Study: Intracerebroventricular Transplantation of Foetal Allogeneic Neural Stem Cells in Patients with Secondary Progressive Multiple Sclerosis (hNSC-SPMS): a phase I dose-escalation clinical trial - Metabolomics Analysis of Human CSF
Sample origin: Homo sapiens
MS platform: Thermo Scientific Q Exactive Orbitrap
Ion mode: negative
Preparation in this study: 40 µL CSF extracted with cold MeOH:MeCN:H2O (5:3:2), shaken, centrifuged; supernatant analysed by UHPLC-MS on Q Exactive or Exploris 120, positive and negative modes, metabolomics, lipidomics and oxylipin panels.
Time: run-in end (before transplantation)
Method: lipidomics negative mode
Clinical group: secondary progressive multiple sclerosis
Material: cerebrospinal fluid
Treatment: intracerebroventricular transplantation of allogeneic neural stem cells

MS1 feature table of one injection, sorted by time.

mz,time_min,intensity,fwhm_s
473.063,2.35,5.1e4,5
180.102,2.35,4.9e4,48
507.013,2.35,4.9e4,6
154.946,2.35,4.3e4,12
491.089,2.35,4.1e4,9
266.962,2.35,4.1e4,4
184.097,2.35,4.1e4,11
167.090,2.35,3.7e4,28
390.312,2.35,3.7e4,4
194.093,2.35,3.4e4,5
255.135,2.35,3.4e4,9
260.140,2.35,3.0e4,6
135.055,2.35,2.0e4,5
223.145,2.36,9.0e4,62
604.087,2.36,7.3e4,11
167.082,2.36,7.3e4,10
655.068,2.36,5.2e4,5
507.048,2.36,4.2e4,10
582.104,2.36,4.1e4,4
388.863,2.36,3.4e4,6
265.156,2.36,3.2e4,3
198.113,2.36,3.1e4,9
164.071,2.36,3.0e4,19
175.087,2.36,2.5e4,4
214.189,2.36,2.1e4,5
209.093,2.36,2.1e4,31
265.148,2.36,2.0e4,5
291.200,2.36,1.8e4,4
197.129,2.37,4.8e4,123
302.023,2.37,4.6e4,6
234.125,2.37,2.5e4,8
371.120,2.38,8.8e4,3
420.051,2.38,4.2e4,4
655.421,2.38,3.7e4,3
214.144,2.38,2.7e4,6
202.029,2.39,6.6e4,13
454.069,2.39,6.6e4,14
286.166,2.39,4.8e4,11
168.102,2.39,3.8e4,20
204.026,2.39,2.9e4,2
141.066,2.39,2.9e4,4
397.066,2.42,1.1e5,3
269.151,2.42,7.1e4,125
212.129,2.42,5.9e4,9
242.039,2.43,1.2e5,5
135.047,2.43,1.2e5,3
598.130,2.43,1.1e5,7
430.017,2.43,9.7e4,3
228.160,2.43,8.1e4,15
477.249,2.43,6.8e4,33
316.058,2.43,5.2e4,7
407.086,2.43,3.8e4,4
375.276,2.43,3.4e4,5
451.023,2.44,4.7e4,8
573.090,2.44,4.7e4,8
170.081,2.44,3.6e4,13
759.043,2.45,1.0e5,3
664.054,2.45,8.8e4,6
418.959,2.45,8.3e4,6
391.019,2.45,6.8e4,5
645.065,2.45,6.3e4,3
225.757,2.45,4.9e4,8
157.035,2.45,4.9e4,10
674.128,2.45,3.8e4,8
511.007,2.47,1.2e5,5
261.042,2.47,1.1e5,7
157.097,2.47,6.0e4,67
437.025,2.47,5.2e4,3
153.066,2.47,3.4e4,24
143.107,2.47,3.1e4,17
600.109,2.47,7.9e4,5
239.163,2.47,5.8e4,5
356.997,2.47,4.1e4,9
325.184,2.48,7.0e4,4
259.119,2.48,5.2e4,3
407.266,2.48,4.8e4,8
227.004,2.49,1.1e5,26
238.955,2.49,6.1e4,3
172.097,2.49,3.3e4,4
493.069,2.50,6.9e4,8
526.091,2.50,5.3e4,6
371.120,2.50,5.2e4,5
211.109,2.50,3.9e4,3
164.820,2.50,2.9e4,2
173.071,2.50,2.6e4,3
253.075,2.51,5.9e4,6
286.166,2.51,5.4e4,3
615.074,2.51,5.4e4,2
655.068,2.52,4.1e4,3
439.069,2.52,4.0e4,4
171.113,2.52,3.2e4,5
243.060,2.55,1.0e5,11
355.999,2.55,9.7e4,11
243.035,2.55,8.1e4,13
148.818,2.55,6.9e4,10
323.047,2.57,9.5e4,12
849.220,2.57,9.5e4,10
338.990,2.57,8.7e4,5
599.081,2.57,8.6e4,7
333.138,2.57,7.6e4,16
434.012,2.57,7.1e4,13
303.003,2.57,6.9e4,11
171.102,2.57,4.7e4,16
188.129,2.57,4.0e4,9
138.055,2.57,3.8e4,11
271.013,2.59,9.6e4,9
501.069,2.59,9.1e4,6
1136.220,2.59,8.5e4,7
253.217,2.59,8.2e4,19
264.984,2.60,8.1e4,10
149.198,2.60,7.3e4,10
228.205,2.61,5.3e4,5
149.071,2.61,5.2e4,9
365.267,2.62,8.6e4,5
199.133,2.62,3.4e4,4
909.187,2.64,9.4e4,8
493.069,2.64,8.6e4,9
182.082,2.64,5.8e4,3
151.087,2.64,3.5e4,14
525.249,2.65,8.0e4,3
178.098,2.65,7.2e4,22
192.981,2.65,7.2e4,22
173.024,2.65,4.9e4,10
226.036,2.66,5.9e4,4
209.129,2.66,5.5e4,5
614.076,2.67,1.1e5,25
467.286,2.67,5.9e4,6
157.097,2.67,5.8e4,11
822.166,2.68,9.9e4,5
804.106,2.68,9.8e4,5
1001.215,2.68,9.0e4,4
236.992,2.68,7.5e4,3
656.125,2.68,6.8e4,3
222.124,2.68,4.9e4,4
660.028,2.69,1.2e5,12
699.076,2.69,1.1e5,7
421.048,2.69,1.0e5,4
700.077,2.69,7.9e4,7
306.961,2.73,8.2e4,8
430.017,2.74,1.1e5,6
477.249,2.74,1.0e5,11
228.160,2.74,8.2e4,15
388.062,2.74,6.4e4,10
359.012,2.75,1.2e5,20
305.964,2.75,1.1e5,10
179.904,2.75,1.0e5,23
168.040,2.75,1.0e5,8
575.107,2.75,9.8e4,6
137.026,2.75,9.4e4,5
242.039,2.75,8.6e4,5
159.947,2.75,4.4e4,11
1000.257,2.77,1.1e5,6
358.993,2.77,8.9e4,7
416.980,2.77,6.0e4,6
391.019,2.79,1.2e5,5
338.991,2.79,1.0e5,7
432.123,2.81,1.1e5,20
538.132,2.81,8.0e4,8
166.046,2.81,6.3e4,8
226.987,2.82,6.8e4,7
451.024,2.82,6.2e4,4
299.081,2.83,8.6e4,9
159.975,2.83,8.0e4,19
179.056,2.84,1.1e5,8
390.313,2.84,9.2e4,32
148.076,2.84,7.9e4,22
511.117,2.85,1.1e5,21
821.116,2.85,1.0e5,10
526.111,2.85,7.0e4,9
146.965,2.89,1.1e5,60
407.265,2.89,1.1e5,23
253.217,2.89,6.6e4,7
171.102,2.89,4.9e4,9
415.092,2.91,1.1e5,7
148.818,2.91,9.9e4,7
149.198,2.91,9.1e4,6
343.053,2.91,7.8e4,11
1115.212,2.91,7.7e4,7
296.512,2.91,7.6e4,6
208.975,2.91,6.4e4,6
170.081,2.91,3.7e4,6
313.657,2.92,1.2e5,7
164.820,2.92,9.4e4,8
312.504,2.92,7.7e4,7
656.068,2.95,7.8e4,11
579.181,2.95,7.3e4,2
228.160,2.95,6.0e4,5
211.063,2.95,5.9e4,4
143.045,2.95,5.8e4,38
269.151,2.95,5.6e4,37
169.097,2.95,5.3e4,5
469.088,2.95,1.1e5,2
1117.212,2.95,9.8e4,2
824.114,2.95,9.6e4,14
283.086,2.95,5.8e4,11
195.113,2.95,4.8e4,53
164.082,2.95,4.8e4,43
535.154,2.96,6.4e4,6
822.165,2.97,1.1e5,12
613.076,2.97,1.0e5,4
534.156,2.97,1.0e5,4
747.387,2.97,8.1e4,4
223.145,2.97,6.9e4,9
614.077,2.98,7.5e4,3
492.996,2.98,5.3e4,10
425.277,2.98,5.0e4,3
222.124,2.98,3.8e4,4
641.107,3.00,6.9e4,9
403.306,3.00,5.4e4,3
688.114,3.00,5.1e4,13
894.203,3.00,4.3e4,5
221.129,3.00,4.0e4,4
180.102,3.00,3.6e4,45
695.121,3.00,3.3e4,4
467.286,3.00,3.2e4,4
642.108,3.01,6.9e4,8
884.113,3.01,7.0e4,10
703.144,3.01,4.9e4,5
512.062,3.01,4.8e4,3
714.054,3.01,3.9e4,13
274.972,3.03,1.1e5,8
539.093,3.03,9.7e4,6
589.070,3.03,9.3e4,11
771.116,3.03,8.8e4,7
479.072,3.03,7.0e4,7
163.061,3.03,6.4e4,6
710.165,3.03,6.1e4,6
1266.229,3.03,5.4e4,4
380.001,3.03,5.1e4,6
725.125,3.03,4.6e4,9
403.093,3.03,1.1e5,11
520.833,3.03,9.9e4,3
389.058,3.03,9.6e4,5
149.198,3.03,9.4e4,6
299.051,3.03,8.6e4,6
305.964,3.03,7.9e4,7
1356.281,3.03,7.2e4,4
521.827,3.03,6.4e4,4
239.445,3.03,6.1e4,7
397.332,3.03,5.6e4,6
563.130,3.03,4.8e4,7
825.113,3.03,4.6e4,9
886.112,3.03,4.2e4,16
505.106,3.03,3.3e4,6
433.067,3.03,3.0e4,8
717.105,3.05,9.6e4,4
389.095,3.05,9.4e4,6
657.140,3.05,9.1e4,4
1207.254,3.05,5.9e4,9
148.820,3.05,4.7e4,4
1206.263,3.05,4.4e4,4
414.997,3.05,4.2e4,6
152.005,3.05,3.3e4,5
831.083,3.07,9.2e4,6
1343.204,3.07,9.0e4,2
753.102,3.07,6.2e4,6
738.093,3.07,6.2e4,6
754.103,3.07,4.8e4,6
297.280,3.08,3.2e4,9
726.126,3.08,2.9e4,9
601.058,3.09,2.1e4,4
640.036,3.10,1.6e4,3
835.133,3.12,3.4e4,13
715.126,3.12,2.6e4,3
686.149,3.12,2.5e4,2
705.098,3.12,2.3e4,2
721.127,3.13,8.8e4,3
387.061,3.13,5.1e4,6
749.138,3.14,8.2e4,10
327.094,3.14,6.0e4,8
769.185,3.14,2.2e4,2
151.050,3.14,2.0e4,3
625.149,3.15,1.2e5,3
833.191,3.15,1.0e5,4
669.174,3.15,8.7e4,6
463.060,3.15,5.5e4,3
954.123,3.15,5.0e4,17
815.180,3.15,4.6e4,4
445.353,3.15,4.2e4,8
688.146,3.15,3.9e4,3
656.159,3.15,3.0e4,8
663.123,3.15,2.7e4,3
730.088,3.15,2.4e4,3
819.138,3.15,2.3e4,7
227.029,3.15,2.1e4,3
262.156,3.15,1.9e4,28
845.182,3.15,1.8e4,3
222.934,3.15,1.8e4,2
953.123,3.16,5.1e4,13
817.213,3.16,4.7e4,3
861.090,3.16,4.0e4,8
915.599,3.16,4.0e4,3
869.167,3.16,3.8e4,6
819.212,3.16,3.3e4,2
661.126,3.16,2.8e4,2
842.226,3.16,2.1e4,2
887.111,3.16,2.1e4,9
728.109,3.16,2.4e4,15
250.156,3.16,1.9e4,38
337.312,3.17,1.2e5,6
449.098,3.17,2.0e4,13
689.145,3.17,1.8e4,3
432.125,3.17,1.6e4,6
761.150,3.18,6.5e4,6
762.151,3.18,6.0e4,3
922.133,3.18,2.2e4,5
210.124,3.18,1.9e4,42
824.147,3.18,1.2e5,6
425.364,3.18,4.0e4,8
923.133,3.18,3.2e4,5
921.133,3.18,1.7e4,2
161.071,3.18,1.6e4,48
573.110,3.18,1.6e4,2
271.941,3.19,1.4e4,2
222.684,3.20,3.4e4,2
819.595,3.20,3.0e4,5
279.172,3.20,1.7e4,4
522.102,3.20,2.1e4,2
609.118,3.20,2.0e4,5
647.130,3.20,1.7e4,3
790.145,3.21,9.6e4,4
669.142,3.21,3.1e4,2
183.077,3.21,1.4e4,5
789.146,3.22,1.0e5,5
857.094,3.23,9.9e4,19
325.311,3.23,3.0e4,5
284.170,3.23,1.5e4,25
655.089,3.23,8.7e4,7
177.103,3.23,1.8e4,34
188.082,3.23,1.6e4,4
838.163,3.23,1.4e4,4
191.082,3.23,1.4e4,41
782.115,3.24,1.1e5,7
869.188,3.24,8.8e4,3
877.216,3.24,7.7e4,3
868.188,3.24,7.7e4,4
867.188,3.24,7.5e4,4
878.216,3.24,7.1e4,3
827.174,3.24,6.7e4,7
163.087,3.24,4.2e4,44
286.166,3.24,3.6e4,42
836.133,3.24,2.2e4,2
288.182,3.24,2.0e4,72
208.109,3.24,1.9e4,29
439.379,3.24,1.9e4,6
213.124,3.24,1.7e4,4
194.093,3.24,1.6e4,26
196.097,3.24,1.3e4,8
956.155,3.25,1.1e5,7
713.053,3.25,6.6e4,17
876.146,3.25,4.3e4,10
715.052,3.25,2.8e4,12
978.191,3.25,1.9e4,3
204.114,3.25,1.7e4,38
237.124,3.25,1.6e4,4
227.029,3.25,1.5e4,3
977.190,3.26,1.9e4,4
161.045,3.26,1.6e4,36
207.087,3.26,1.5e4,5
244.155,3.26,1.4e4,68
929.133,3.27,6.0e4,5
875.145,3.27,4.1e4,6
377.986,3.27,2.1e4,26
270.216,3.27,1.3e4,7
234.125,3.27,1.7e4,37
286.203,3.27,1.3e4,3
209.093,3.28,1.8e4,29
266.151,3.28,1.3e4,5
341.208,3.28,1.2e4,3
441.018,3.29,1.8e4,21
219.114,3.29,1.7e4,28
453.169,3.29,1.4e4,4
221.129,3.29,3.0e4,42
339.327,3.30,6.9e4,5
222.125,3.30,3.7e4,39
157.061,3.30,2.8e4,73
130.040,3.30,2.2e4,36
188.082,3.30,1.6e4,25
378.984,3.30,1.5e4,22
150.055,3.30,1.5e4,65
253.156,3.30,1.2e4,3
248.141,3.31,3.0e4,39
177.967,3.31,2.3e4,29
241.156,3.31,2.1e4,36
271.941,3.31,1.8e4,23
166.098,3.31,1.6e4,35
164.071,3.31,1.6e4,6
227.140,3.31,1.4e4,41
220.109,3.31,1.4e4,39
182.118,3.31,1.3e4,21
731.177,3.31,1.0e5,5
969.226,3.31,4.0e4,3
968.226,3.31,3.6e4,4
225.124,3.31,3.5e4,40
767.206,3.31,3.2e4,5
941.206,3.31,2.9e4,4
951.236,3.31,2.2e4,2
453.395,3.31,2.1e4,6
393.963,3.31,1.7e4,25
279.172,3.31,1.6e4,25
